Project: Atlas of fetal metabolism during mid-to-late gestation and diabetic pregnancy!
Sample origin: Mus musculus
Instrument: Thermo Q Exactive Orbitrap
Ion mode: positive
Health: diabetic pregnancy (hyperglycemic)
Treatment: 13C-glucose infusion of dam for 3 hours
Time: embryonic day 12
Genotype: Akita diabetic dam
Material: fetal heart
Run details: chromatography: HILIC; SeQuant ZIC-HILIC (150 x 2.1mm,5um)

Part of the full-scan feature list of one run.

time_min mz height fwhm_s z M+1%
23.30 194.1288 5.2e3 111 - -
23.30 234.0373 4.5e3 22 - -
23.36 212.1371 9.2e3 36 - -
23.36 642.6013 6.1e3 43 - -
23.36 171.0880 6.0e3 32 - -
23.42 136.1120 8.9e3 39 - -
23.42 140.0704 3.5e3 25 - -
23.48 232.9112 4.1e3 72 - -
23.54 230.9161 1.2e4 121 - -
23.54 210.0281 1.1e4 143 - -
23.54 270.3147 8.1e3 50 - -
23.54 298.3461 7.2e3 36 - -
23.54 151.0323 5.8e3 25 - -
23.54 189.1228 3.9e3 54 - -
23.54 222.9497 3.7e3 43 - -
23.60 208.9343 1.9e4 132 - -
23.60 202.9633 8.5e3 132 - -
23.60 366.0730 4.5e3 47 - -
23.66 180.9814 1.3e4 132 - -
23.66 210.9299 8.1e3 122 - -
23.66 164.9704 6.2e3 129 - -
23.66 111.0807 5.1e3 126 - -
23.72 169.0017 9.9e3 129 - -
23.72 322.0363 4.4e3 58 - -
23.78 178.9860 3.2e4 149 - -
23.78 242.2836 2.4e4 54 1 19
23.78 186.9523 1.5e4 128 - -
23.78 219.1489 7.7e3 61 - -
23.78 181.9969 5.6e3 101 - -
23.78 373.0238 5.1e3 108 - -
23.78 244.9324 3.4e3 36 - -
23.84 214.9833 1.8e4 142 - -
23.84 212.0150 1.3e4 22 - -
23.84 224.9076 4.7e3 65 - -
23.84 442.0031 4.6e3 61 - -
23.89 193.0017 7.3e4 136 1 7
23.89 214.2525 1.9e4 68 - -
23.89 420.0215 5.9e3 129 - -
23.89 212.0246 5.2e3 97 - -
23.89 164.0916 3.8e3 39 - -
23.96 212.1787 2.1e4 43 - -
23.96 207.0174 1.0e4 136 - -
23.96 171.0531 7.9e3 93 - -
24.01 200.9679 2.4e4 139 - -
24.01 196.0127 1.1e4 136 - -
24.01 188.9479 5.7e3 111 - -
24.01 196.9948 4.4e3 47 - -
24.01 296.2577 4.3e3 57 - -
24.01 241.2159 4.1e3 93 - -
24.01 198.0081 4.1e3 90 - -
24.01 170.0811 3.9e3 25 - -
24.01 181.0143 3.7e3 36 - -
24.08 159.1490 7.7e3 171 - -
24.08 424.3620 4.3e3 57 - -
24.08 393.2849 3.7e3 25 - -
24.14 216.9791 7.0e3 132 - -
24.14 244.2629 5.4e3 40 - -
24.19 380.3358 3.9e3 22 - -
24.26 215.1385 3.7e3 36 - -
24.32 209.0125 4.5e3 68 - -
24.32 229.1796 4.1e3 36 - -
24.32 125.0961 4.0e3 86 - -
24.32 332.1482 3.9e3 32 - -
24.32 199.0966 3.8e3 25 - -
24.32 361.2112 3.5e3 58 - -
24.32 306.2993 3.4e3 18 - -
24.38 103.0869 4.1e3 22 - -
24.38 140.0704 3.7e3 47 - -
24.44 193.1432 4.5e3 79 - -
24.50 208.1545 4.5e3 104 - -
24.50 127.0753 4.0e3 78 - -
24.50 225.1954 3.9e3 36 - -
24.50 452.3934 3.8e3 61 - -
24.61 178.1225 4.8e3 54 - -
24.61 416.0271 4.4e3 79 - -
24.68 238.1992 4.0e3 33 - -
24.74 135.1167 4.9e3 118 - -
24.74 251.1270 4.4e3 100 - -
24.79 194.1539 5.8e3 54 - -
24.79 199.1326 3.8e3 79 - -
24.86 258.2786 4.7e3 25 - -
24.86 141.0657 4.3e3 122 - -
24.86 278.0836 3.8e3 36 - -
24.86 269.2103 3.8e3 54 - -
24.91 268.1537 4.7e3 67 - -
24.91 240.1352 4.3e3 21 - -
24.91 205.1432 4.0e3 67 - -
24.91 324.1433 3.9e3 32 - -
24.91 195.1132 3.7e3 43 - -
24.97 171.1203 7.2e3 104 - -
24.97 171.1043 4.6e3 65 - -
24.97 139.0864 4.2e3 82 - -
24.97 245.2104 3.7e3 18 - -
25.03 201.1482 4.9e3 187 - -
25.03 226.1593 4.8e3 35 - -
25.03 296.2575 4.0e3 38 - -
25.03 155.0813 3.7e3 25 - -
25.09 167.0814 3.7e3 21 - -
25.15 231.1586 4.5e3 82 - -
25.15 179.1177 4.5e3 28 - -
25.15 124.0394 4.1e3 50 - -
25.15 331.1726 3.9e3 46 - -
25.33 332.3303 6.1e3 35 - -
25.38 230.2474 4.8e4 42 1 18
25.38 212.0104 1.7e4 31 - -
25.38 171.1064 5.9e3 35 - -
25.38 344.2266 4.2e3 31 - -
25.38 161.1171 4.2e3 63 - -
25.38 331.1856 4.1e3 21 - -
25.38 192.1382 4.1e3 28 - -
25.38 260.1486 4.0e3 49 - -
25.44 171.1052 5.6e3 53 - -
25.44 254.1494 4.6e3 17 - -
25.44 211.0964 4.5e3 81 - -
25.44 209.0598 4.3e3 59 - -
25.44 410.1832 4.2e3 38 - -
25.44 380.3362 4.2e3 42 - -
25.44 123.1169 4.1e3 17 - -
25.50 304.2992 1.8e4 52 1 25
25.50 226.1220 4.6e3 28 - -
25.50 251.1271 4.4e3 35 - -
25.50 361.1746 4.2e3 46 - -
25.56 315.1487 4.5e3 218 - -
25.56 135.0804 4.3e3 14 - -
25.56 129.0658 4.0e3 84 - -
25.56 249.1956 3.8e3 25 - -
25.62 212.1273 3.4e4 87 - -
25.62 171.1199 7.5e3 63 - -
25.62 116.1072 5.5e3 104 - -
25.62 229.1264 5.0e3 130 - -
25.62 162.1122 4.9e3 38 - -
25.62 393.2850 4.5e3 111 - -
25.62 164.0916 4.4e3 59 - -
25.73 341.2174 5.7e3 101 - -
25.73 227.1635 5.3e3 270 - -
25.73 110.0603 4.9e3 96 - -
25.73 416.0270 4.8e3 18 - -
25.79 434.0378 6.3e3 256 - -
25.79 242.2834 5.2e3 49 - -
25.79 199.0965 4.5e3 45 - -
25.79 208.1545 4.4e3 59 - -
25.79 148.0966 4.1e3 49 - -
25.79 215.1386 4.0e3 78 - -
25.85 202.2163 2.4e4 38 - -
25.85 212.1369 1.3e4 112 - -
25.85 234.0379 6.4e3 136 - -
25.85 223.1686 5.0e3 187 - -
25.85 231.1588 4.7e3 45 - -
25.91 234.1158 4.9e3 91 - -
25.91 125.0961 4.1e3 51 - -
25.91 332.1486 3.7e3 21 - -
25.96 239.1285 6.1e3 242 - -
25.96 171.1046 5.6e3 55 - -
25.96 134.0809 5.4e3 145 - -
25.96 209.1531 5.0e3 163 - -
25.96 140.0705 4.3e3 24 - -
26.02 212.0595 3.4e4 49 - -
26.02 490.9793 4.6e3 17 - -
26.02 278.0837 4.1e3 24 - -
26.02 193.1585 3.9e3 35 - -
26.08 243.1949 5.3e3 215 - -
26.14 141.0657 4.0e3 56 - -
26.14 194.1288 3.8e3 28 - -
26.20 228.2681 8.9e3 97 - -
26.20 212.0694 6.0e3 31 - -
26.20 319.1657 4.4e3 133 - -
26.20 260.1487 4.2e3 31 - -
26.20 138.0912 4.2e3 27 - -
26.20 269.2104 4.0e3 48 - -
26.26 234.0888 6.5e3 24 - -
26.26 342.1692 5.1e3 24 - -
26.26 80.0500 3.7e3 21 - -
26.26 380.3359 3.7e3 17 - -
26.31 103.0869 4.9e3 66 - -
26.43 251.1272 4.6e3 66 - -
26.43 194.1540 4.5e3 41 - -
26.43 135.1168 4.3e3 41 - -
26.49 546.4868 5.5e3 141 - -
26.49 215.1386 5.2e3 48 - -
26.49 232.1903 5.1e3 55 - -
26.49 164.0917 4.7e3 17 - -
26.49 331.1729 4.1e3 38 - -
26.54 171.1202 8.5e3 38 - -
26.54 234.0889 6.8e3 17 - -
26.54 171.0532 6.6e3 24 - -
26.54 174.1851 4.7e3 20 - -
26.54 294.1327 4.4e3 41 - -
26.54 213.1956 4.3e3 51 - -
26.60 371.3148 3.7e3 34 - -
26.65 234.1176 6.1e3 45 - -
26.65 140.0705 4.3e3 62 - -
26.65 143.0701 4.0e3 69 - -
26.71 212.1293 4.2e4 31 - -
26.71 158.1902 3.0e4 65 - -
26.71 212.1748 2.9e4 21 - -
26.71 211.0670 4.8e3 173 - -
26.71 162.1122 4.4e3 34 - -
26.71 104.0826 4.1e3 21 - -
26.71 205.1432 3.9e3 31 - -
26.77 186.2215 3.8e4 220 - -
